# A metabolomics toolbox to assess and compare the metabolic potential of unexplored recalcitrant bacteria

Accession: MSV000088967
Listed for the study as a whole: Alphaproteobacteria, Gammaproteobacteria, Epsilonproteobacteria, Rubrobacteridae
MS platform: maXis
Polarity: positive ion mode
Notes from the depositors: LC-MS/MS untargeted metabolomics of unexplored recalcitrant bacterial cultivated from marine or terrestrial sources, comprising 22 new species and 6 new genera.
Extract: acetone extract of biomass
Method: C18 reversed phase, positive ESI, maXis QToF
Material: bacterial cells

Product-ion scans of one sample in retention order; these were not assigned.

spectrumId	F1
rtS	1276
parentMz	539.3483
MZ	Relative intensity
539.3475	100
311.2948	5
312.2972	2
508.3275	1

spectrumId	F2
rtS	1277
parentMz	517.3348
MZ	Relative intensity
517.3333	100
311.2946	6
312.2981	2

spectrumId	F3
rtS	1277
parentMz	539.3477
MZ	Relative intensity
539.3465	100
311.2939	6
312.2972	2
89.0596	1
508.3293	1

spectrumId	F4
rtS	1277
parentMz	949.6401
MZ	Relative intensity
949.6416	100
947.6359	2
639.3549	2
879.5986	1
640.3598	1
880.6019	1
753.4235	1
711.3768	1
595.3292	1

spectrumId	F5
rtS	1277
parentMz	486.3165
MZ	Relative intensity
486.3149	100
311.2941	5
312.2987	1
337.3093	1

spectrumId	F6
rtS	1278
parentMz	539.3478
MZ	Relative intensity
539.3470	100
311.2950	7
312.2983	2
90.9770	1
508.3286	1

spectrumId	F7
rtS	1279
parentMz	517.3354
MZ	Relative intensity
517.3342	100
311.2947	6
312.2983	2
89.0596	1

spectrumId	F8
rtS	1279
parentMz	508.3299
MZ	Relative intensity
508.3289	100
311.2943	4
467.3500	2
337.3103	1
312.2980	1
468.3510	1
473.8111	1

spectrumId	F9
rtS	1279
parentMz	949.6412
MZ	Relative intensity
949.6405	100
639.3534	2
947.6497	1
947.5981	1
947.0866	1
946.6469	1
640.3608	1
711.3716	1

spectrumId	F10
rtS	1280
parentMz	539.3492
MZ	Relative intensity
539.3473	100
311.2950	7
312.2991	2
90.9769	1
508.3305	1
89.0599	1
144.0779	1

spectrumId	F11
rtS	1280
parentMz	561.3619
MZ	Relative intensity
561.3608	100
311.2946	6
530.3423	2
312.2981	2
530.8443	1

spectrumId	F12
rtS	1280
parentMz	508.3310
MZ	Relative intensity
508.3288	100
311.2954	3
467.3482	2
337.3104	2
468.3507	1
250.2523	1
469.3669	1
312.2989	1

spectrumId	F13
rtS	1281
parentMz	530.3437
MZ	Relative intensity
530.3429	100
311.2947	3
337.3114	3
495.3216	2
338.3132	1
312.2978	1
495.8249	1

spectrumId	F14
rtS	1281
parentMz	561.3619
MZ	Relative intensity
561.3608	100
311.2951	7
530.3425	2
312.2983	2
89.0604	1
188.1046	1
530.8454	1
166.0897	1

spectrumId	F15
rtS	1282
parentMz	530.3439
MZ	Relative intensity
530.3427	100
337.3110	3
311.2945	2
495.3226	1
338.3138	1
89.0603	1

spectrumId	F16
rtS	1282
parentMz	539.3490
MZ	Relative intensity
539.3477	100
311.2950	5
90.9768	2
312.2981	1
508.3299	1
89.0595	1
166.0901	1

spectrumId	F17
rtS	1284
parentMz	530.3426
MZ	Relative intensity
530.3423	100
337.3108	3
527.8399	2
311.2956	1
338.3123	1
495.4041	1
528.3425	1

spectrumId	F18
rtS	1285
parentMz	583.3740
MZ	Relative intensity
583.3730	100
311.2945	6
552.3541	3
312.2984	2
552.8576	1
89.0600	1
549.3513	1
188.1024	1
166.0892	1
581.3941	1

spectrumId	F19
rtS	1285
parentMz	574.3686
MZ	Relative intensity
574.3679	100
539.3466	8
571.8655	7
572.3665	5
539.8469	5
337.3099	3
540.3500	2
311.2945	2
572.8673	2
338.3131	1
441.2967	1

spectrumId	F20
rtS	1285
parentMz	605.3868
MZ	Relative intensity
605.3870	100
311.2945	7
574.3683	6
90.9765	4
158.9642	4
574.8706	3
312.2980	2
571.3619	1
539.3475	1
603.3859	1
265.9634	1

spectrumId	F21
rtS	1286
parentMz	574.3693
MZ	Relative intensity
574.3691	100
571.8655	5
539.3489	3
337.3117	2
572.3675	2
539.8488	2
311.2948	2
572.8688	1
338.3146	1
441.3001	1
572.4617	1
129.9879	1

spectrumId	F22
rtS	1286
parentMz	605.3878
MZ	Relative intensity
605.3878	100
311.2946	6
574.3687	6
158.9645	3
90.9771	3
312.2980	2
574.8720	2
265.9625	1
575.3727	1
571.8672	1

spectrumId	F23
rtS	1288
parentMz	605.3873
MZ	Relative intensity
605.3876	100
311.2957	6
574.3685	6
312.2991	2
574.8669	2
90.9769	2
158.9649	2
603.3894	1

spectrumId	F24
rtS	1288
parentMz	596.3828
MZ	Relative intensity
596.3828	100
561.3615	7
561.8620	5
337.3107	4
593.8804	2
594.8786	2
594.3914	2
256.9630	1
562.3668	1
311.2963	1

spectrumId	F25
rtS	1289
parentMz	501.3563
MZ	Relative intensity
501.3559	100
226.9518	11
158.9644	6
90.9766	4

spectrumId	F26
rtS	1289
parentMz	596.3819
MZ	Relative intensity
596.3815	100
561.3612	4
337.3101	4
561.8610	2
594.3793	2
593.8792	2
311.2927	2
89.0597	1
594.8745	1

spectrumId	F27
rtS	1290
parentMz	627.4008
MZ	Relative intensity
627.4014	100
596.3821	8
311.2946	5
596.8836	4
625.4442	2
312.2985	2
625.4021	2
197.0790	2
89.0591	1

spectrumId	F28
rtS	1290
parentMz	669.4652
MZ	Relative intensity
669.4650	100
666.9232	2
667.4305	2
309.2803	2
667.9294	1
226.9528	1
173.1542	1

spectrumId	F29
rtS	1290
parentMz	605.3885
MZ	Relative intensity
605.3870	100
311.2948	7
574.3692	5
574.8700	2
603.3779	1
312.2980	1
90.9771	1
158.9639	1
89.0598	1

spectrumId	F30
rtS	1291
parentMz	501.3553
MZ	Relative intensity
501.3551	100
226.9521	11
90.9762	6
158.9646	4

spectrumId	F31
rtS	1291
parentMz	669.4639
MZ	Relative intensity
669.4650	100
173.1537	1
309.2790	1
115.1119	1
666.9265	1
81.0312	1
667.9279	1

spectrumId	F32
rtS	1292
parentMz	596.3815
MZ	Relative intensity
596.3812	100
337.3111	4
594.3856	2
561.3619	2
256.9619	2
311.2943	1
593.8817	1
338.3123	1

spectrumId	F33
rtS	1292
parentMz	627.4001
MZ	Relative intensity
627.4003	100
596.3790	6
311.2938	5
596.8831	3
197.0787	2
625.3948	2
312.2985	2
625.8990	2
625.0779	2
597.3805	1

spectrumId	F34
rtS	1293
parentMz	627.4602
MZ	Relative intensity
627.4581	100
596.3827	14
197.0780	12
311.2947	10
596.8824	8
625.0795	5
625.4495	4

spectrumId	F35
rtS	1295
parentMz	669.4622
MZ	Relative intensity
669.4647	100
115.1116	2
185.1346	1
667.4756	1
283.2632	1
311.2928	1
173.1538	1
309.2780	1

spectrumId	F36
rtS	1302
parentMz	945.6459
MZ	Relative intensity
945.6456	100
943.5879	4
944.0883	3
309.2784	1
943.6295	1
661.3730	1

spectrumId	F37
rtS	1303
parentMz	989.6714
MZ	Relative intensity
989.6718	100
309.2789	2
987.6570	1
987.6115	1
988.1201	1
705.4031	1
199.1322	1
817.5641	1
321.2411	1
200.1367	1
307.2629	1

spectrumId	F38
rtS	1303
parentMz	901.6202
MZ	Relative intensity
901.6199	100
900.0616	7
899.5584	7
868.5439	1
869.0422	1
899.0459	1
199.1324	1

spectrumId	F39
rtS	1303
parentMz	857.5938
MZ	Relative intensity
857.5938	100
856.0364	11
855.5335	10
824.5175	2
825.0211	1
855.0201	1
825.5192	1

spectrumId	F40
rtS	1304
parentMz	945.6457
MZ	Relative intensity
945.6453	100
944.0916	3
943.5882	3
309.2786	1
913.0649	1
661.3738	1
199.1329	1

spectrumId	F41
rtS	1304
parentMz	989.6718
MZ	Relative intensity
989.6710	100
309.2778	3
988.1143	2
987.6569	1
705.3993	1
321.2417	1

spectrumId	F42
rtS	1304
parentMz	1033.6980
MZ	Relative intensity
1033.6967	100
309.2785	4
749.4264	2
1031.6715	2
307.2625	1
861.5887	1
862.5911	1

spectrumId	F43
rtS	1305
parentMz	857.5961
MZ	Relative intensity
857.5954	100
856.0369	10
855.5363	10
824.5158	2
825.0189	2
825.5254	1
855.0208	1

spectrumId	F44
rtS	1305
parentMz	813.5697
MZ	Relative intensity
813.5685	100
811.5081	12
812.0098	9
780.4855	2
780.9943	1

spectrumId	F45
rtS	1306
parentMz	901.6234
MZ	Relative intensity
901.6198	100
900.0614	10
899.5605	7
869.0420	4
868.5431	3
869.5529	1
899.0489	1

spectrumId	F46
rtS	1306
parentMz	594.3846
MZ	Relative intensity
594.3832	100
311.2941	3
199.1329	3
592.6924	1
592.3878	1

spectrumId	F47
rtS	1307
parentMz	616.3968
MZ	Relative intensity
616.3976	100
199.1329	4
311.2951	3
614.4006	2
614.4304	2
613.8911	1

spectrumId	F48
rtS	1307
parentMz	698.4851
MZ	Relative intensity
698.4855	100
360.3242	17
361.3284	4
226.9524	2
664.4410	2
663.4341	2
90.9770	1
663.9383	1
696.4341	1
185.1358	1
173.1545	1
696.9398	1
115.1120	1

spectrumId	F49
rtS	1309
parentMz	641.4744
MZ	Relative intensity
641.4741	100
638.9117	30
639.4130	23
639.9125	11
211.0935	10
639.4592	3

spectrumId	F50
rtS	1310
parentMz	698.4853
MZ	Relative intensity
698.4860	100
115.1117	1
696.4415	1
185.1338	1
663.4345	1
173.1540	1
696.9536	1
360.3250	1
664.4379	1

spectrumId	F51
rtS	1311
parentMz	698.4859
MZ	Relative intensity
698.4857	100
696.4626	1
173.1536	1
81.0310	1
309.2780	1
663.4358	1
696.9568	1
199.1323	1
664.4442	1
311.2944	1
115.1132	1
695.9441	1
185.1349	1
214.1546	1

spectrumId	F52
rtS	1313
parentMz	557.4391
MZ	Relative intensity
557.4384	100
555.4252	4

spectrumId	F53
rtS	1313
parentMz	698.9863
MZ	Relative intensity
698.9890	100
697.4472	3
199.1326	2
664.4428	2
309.2775	2
362.9275	1
311.2951	1
663.4373	1
663.9384	1
696.4427	1

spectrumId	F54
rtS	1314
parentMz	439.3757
MZ	Relative intensity
439.3759	100
437.3600	47
437.3257	4

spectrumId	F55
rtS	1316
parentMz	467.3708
MZ	Relative intensity
467.3708	100
466.5338	5
467.5403	3

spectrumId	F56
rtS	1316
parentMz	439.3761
MZ	Relative intensity
439.3754	100
437.3597	23
437.3235	4

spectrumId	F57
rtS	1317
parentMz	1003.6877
MZ	Relative intensity
1003.6888	100
1001.6247	3
1001.1250	2
1001.6657	2
968.1108	2
309.2788	2

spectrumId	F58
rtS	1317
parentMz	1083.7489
MZ	Relative intensity
1083.7488	100
1081.7322	10
771.5211	4
969.6437	2
772.5253	2
943.6278	2
171.1375	2
309.2788	1
957.6456	1
970.6504	1
843.5400	1
958.6487	1
801.4914	1
971.6553	1
844.5450	1

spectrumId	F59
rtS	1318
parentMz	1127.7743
MZ	Relative intensity
1127.7748	100
1125.7595	18
815.5477	7
1013.6705	3
887.5688	3
1001.6713	3
1014.6746	2
987.6569	2
1027.6884	2
988.6562	2
816.5513	2
1002.6736	2
845.5191	2
888.5724	2
309.2789	2

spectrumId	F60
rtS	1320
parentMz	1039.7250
MZ	Relative intensity
1039.7252	100
1037.7107	17
727.4969	2
171.1378	2
799.5156	2
309.2787	1
925.6190	1
199.1329	1
728.4982	1
899.6053	1

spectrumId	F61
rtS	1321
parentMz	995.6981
MZ	Relative intensity
995.6981	100
993.6832	22
309.2781	3
755.4899	1
683.4716	1

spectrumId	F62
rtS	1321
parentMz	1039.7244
MZ	Relative intensity
1039.7236	100
1037.7079	31
309.2797	2
799.5134	2
727.4952	1
899.6035	1

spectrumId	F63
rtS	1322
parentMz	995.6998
MZ	Relative intensity
995.6985	100
993.6832	31
755.4934	2
309.2784	1
683.4683	1

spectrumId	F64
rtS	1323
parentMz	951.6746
MZ	Relative intensity
951.6716	100
949.6555	22
309.2800	2
171.1387	1
90.9765	1
226.9517	1

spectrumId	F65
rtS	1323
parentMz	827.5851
MZ	Relative intensity
827.5847	100
309.2793	5
825.0160	3
825.5235	2

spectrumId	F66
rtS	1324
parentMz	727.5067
MZ	Relative intensity
727.5071	100
309.2796	3
725.4528	2
81.0309	1
226.9530	1
725.5139	1
173.1539	1
115.1116	1
199.1324	1
725.9705	1

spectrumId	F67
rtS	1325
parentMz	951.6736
MZ	Relative intensity
951.6727	100
949.6575	37
309.2795	2

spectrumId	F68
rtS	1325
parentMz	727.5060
MZ	Relative intensity
727.5062	100
309.2789	2
115.1117	1
725.4637	1
725.9623	1
173.1530	1
725.5195	1

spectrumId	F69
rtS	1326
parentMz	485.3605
MZ	Relative intensity
485.3600	100
483.4014	45
219.0625	7
483.3714	4

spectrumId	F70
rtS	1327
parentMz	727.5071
MZ	Relative intensity
727.5068	100
173.1541	2
115.1120	2
309.2792	2
725.5131	1
725.4767	1
214.1550	1
185.1341	1

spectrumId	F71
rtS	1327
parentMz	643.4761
MZ	Relative intensity
643.4754	100
641.4214	12
641.9239	9
640.9175	7
641.4749	2
371.2915	1

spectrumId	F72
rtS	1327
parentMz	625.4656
MZ	Relative intensity
625.4647	100
623.4021	3

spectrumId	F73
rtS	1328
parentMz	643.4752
MZ	Relative intensity
643.4747	100
641.4218	6
640.9177	4
641.9234	4
641.4717	1
371.2901	1

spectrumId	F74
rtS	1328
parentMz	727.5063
MZ	Relative intensity
727.5065	100
115.1118	1
173.1543	1
309.2809	1
725.9622	1
725.4584	1
185.1346	1
